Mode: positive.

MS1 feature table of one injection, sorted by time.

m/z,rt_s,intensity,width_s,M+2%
363.969,72,4.3e1,7,-
366.974,74,1.3e2,10,-
281.049,74,7.6e1,24,-
334.969,74,4.1e1,4,-
227.976,74,4.1e1,5,-
271.970,75,1.4e2,13,-
408.984,75,1.3e2,4,-
263.009,75,1.3e2,4,-
278.961,75,9.3e1,6,-
129.016,75,7.1e1,18,-
438.987,75,6.2e1,5,-
113.963,75,5.8e1,30,-
275.979,75,4.9e1,4,-
292.971,75,4.8e1,4,-
223.060,75,4.4e1,10,-
273.978,75,1.0e2,3,-
278.966,75,9.4e1,5,-
182.962,76,8.5e1,18,-
110.008,76,6.0e1,27,-
186.971,77,1.3e2,4,-
201.963,77,4.2e1,9,-
481.948,78,1.8e2,3,-
477.951,78,1.2e2,3,-
344.076,78,9.2e1,2,-
704.014,78,9.1e1,4,-
297.077,78,8.4e1,5,-
720.016,78,7.7e1,3,-
483.949,78,5.4e1,3,-
223.064,78,4.8e1,5,-
356.150,79,9.1e1,3,-
243.969,79,6.4e1,5,-
340.995,79,5.2e1,6,-
408.986,79,4.1e1,4,-
124.037,79,6.5e1,4,-
177.047,80,4.9e1,2,-
281.044,80,6.3e1,8,-
169.034,80,5.9e1,6,-
154.968,80,4.3e1,6,-
140.995,81,1.3e2,18,-
101.965,81,1.2e2,23,-
125.966,81,4.2e1,10,-
139.987,81,7.3e1,18,-
128.950,81,4.6e1,24,-
454.993,82,5.9e1,3,-
201.961,82,4.3e1,4,-
158.961,83,7.7e1,15,-
150.057,83,1.5e2,8,-
114.957,83,8.5e1,20,-
308.973,83,6.4e1,8,-
186.975,84,1.3e2,9,-
142.989,84,5.9e1,19,-
133.031,84,7.6e1,8,-
147.940,84,5.9e1,10,-
154.966,84,5.4e1,15,-
330.115,85,4.5e1,12,-
487.014,86,4.6e1,3,-
233.055,86,9.4e1,7,-
311.092,86,4.8e1,5,-
251.067,86,4.5e1,8,-
340.076,87,1.2e2,10,-
233.058,87,7.7e1,8,-
162.022,87,4.7e1,10,-
308.510,87,7.0e1,6,-
456.988,88,5.1e1,14,-
745.124,88,4.9e1,4,-
664.109,88,4.9e1,6,-
123.053,89,5.5e1,7,-
291.966,89,1.7e2,11,-
438.970,89,1.2e2,7,-
568.855,89,4.3e1,5,-
438.976,90,1.3e2,8,-
294.956,90,1.1e2,10,-
426.969,90,5.5e1,6,-
437.967,90,1.5e2,8,-
201.955,90,5.7e1,5,-
433.973,90,5.7e1,5,-
204.962,90,4.9e1,13,-
566.857,90,4.8e1,4,-
157.012,90,4.6e1,11,-
177.051,90,4.6e1,9,-
287.970,91,1.2e2,11,-
454.987,91,9.0e1,10,-
422.966,91,5.5e1,9,-
489.004,91,4.3e1,8,-
129.017,91,1.4e2,10,-
139.000,91,1.1e2,8,-
297.079,91,7.6e1,25,-
487.016,91,7.0e1,5,-
298.087,91,4.5e1,4,-
683.991,92,1.2e2,8,-
441.977,92,7.0e1,4,-
230.985,92,6.3e1,9,-
361.949,92,1.6e2,2,-
682.988,92,1.4e2,9,-
364.958,92,6.9e1,7,-
261.053,92,6.6e1,6,-
215.013,92,5.6e1,5,-
652.045,92,4.9e1,6,-
293.981,92,4.3e1,3,-
443.986,93,1.3e2,7,-
445.985,93,6.4e1,8,-
378.976,93,5.3e1,5,-
277.027,93,1.4e2,7,-
684.997,93,5.5e1,4,-
145.046,94,5.8e1,9,-
452.844,94,5.2e1,4,-
464.966,94,5.2e1,4,-
732.040,94,1.8e2,7,62
492.972,94,1.2e2,7,-
851.053,94,8.9e1,7,-
532.968,94,7.5e1,7,-
132.047,94,7.0e1,7,-
461.013,94,5.8e1,5,-
730.034,94,5.7e1,4,-
953.001,95,1.1e2,5,-
950.034,95,8.6e1,5,-
700.016,95,8.2e1,8,-
465.967,95,6.8e1,9,-
853.054,95,6.8e1,6,-
1425.988,95,6.3e1,5,65
718.020,95,6.1e1,6,-
145.049,95,4.7e1,9,-
1058.889,95,4.5e1,5,-
147.934,95,4.3e1,7,-
702.021,95,4.2e1,6,-
460.017,95,1.7e2,8,-
928.003,95,1.2e2,5,-
294.974,95,9.1e1,5,-
467.958,95,8.3e1,7,-
637.026,95,7.3e1,5,-
380.073,95,6.3e1,4,-
1423.983,95,6.2e1,4,-
656.025,95,4.8e1,6,-
736.037,95,4.4e1,5,-
476.001,96,1.7e2,7,-
639.023,96,1.7e2,6,62
972.962,96,1.3e2,5,-
954.984,96,8.4e1,5,36
413.006,96,7.9e1,6,-
637.016,96,7.0e1,7,-
951.012,96,5.1e1,5,-
325.073,96,5.0e1,5,-
477.996,96,4.9e1,4,-
453.013,96,4.5e1,5,-
852.058,96,4.3e1,5,-
948.046,96,9.0e1,6,-
253.959,96,7.7e1,10,-
954.005,96,4.6e1,5,-
691.011,96,4.5e1,5,-
496.967,97,1.6e2,8,-
251.964,97,1.6e2,8,-
178.033,97,1.3e2,12,-
412.009,97,1.1e2,9,-
292.988,97,1.1e2,7,-
130.046,97,8.4e1,9,-
297.946,97,5.6e1,9,-
331.919,97,4.4e1,5,-
413.002,98,6.9e1,4,-
361.945,98,5.5e1,4,-
452.838,98,5.8e1,3,-
223.061,99,4.9e1,10,-
454.836,99,5.6e1,8,-
455.841,99,4.3e1,9,-
326.963,100,1.5e2,12,-
451.841,100,4.2e1,11,-
452.844,100,5.9e1,8,-
217.954,100,4.7e1,3,-
277.030,101,1.1e2,8,-
147.938,101,6.6e1,17,-
169.972,101,1.0e2,13,-
185.972,101,7.7e1,8,-
456.846,101,5.6e1,7,-
171.971,101,4.6e1,8,-
231.972,102,1.0e2,10,-
182.961,102,8.3e1,7,-
453.841,102,5.4e1,13,-
456.838,102,4.7e1,5,-
186.976,103,1.0e2,18,-
224.969,103,8.1e1,14,-
229.970,103,5.2e1,4,-
211.961,103,1.4e2,9,-
255.988,103,7.6e1,11,-
233.963,103,5.7e1,3,-
214.964,104,5.0e1,8,-
149.933,104,4.3e1,19,-
270.089,106,6.8e1,3,-
297.081,106,5.7e1,14,-
177.051,106,4.6e1,18,-
383.040,109,4.5e1,3,-
139.984,110,6.7e1,5,-
292.974,110,4.3e1,4,-
173.982,110,6.2e1,5,-
182.079,111,1.5e2,5,-
307.072,111,1.4e2,5,-
165.053,111,1.0e2,5,-
125.967,111,4.4e1,6,-
136.072,111,4.2e1,4,-
171.988,111,1.7e2,6,-
241.153,111,6.8e1,7,-
101.022,112,1.1e2,7,-
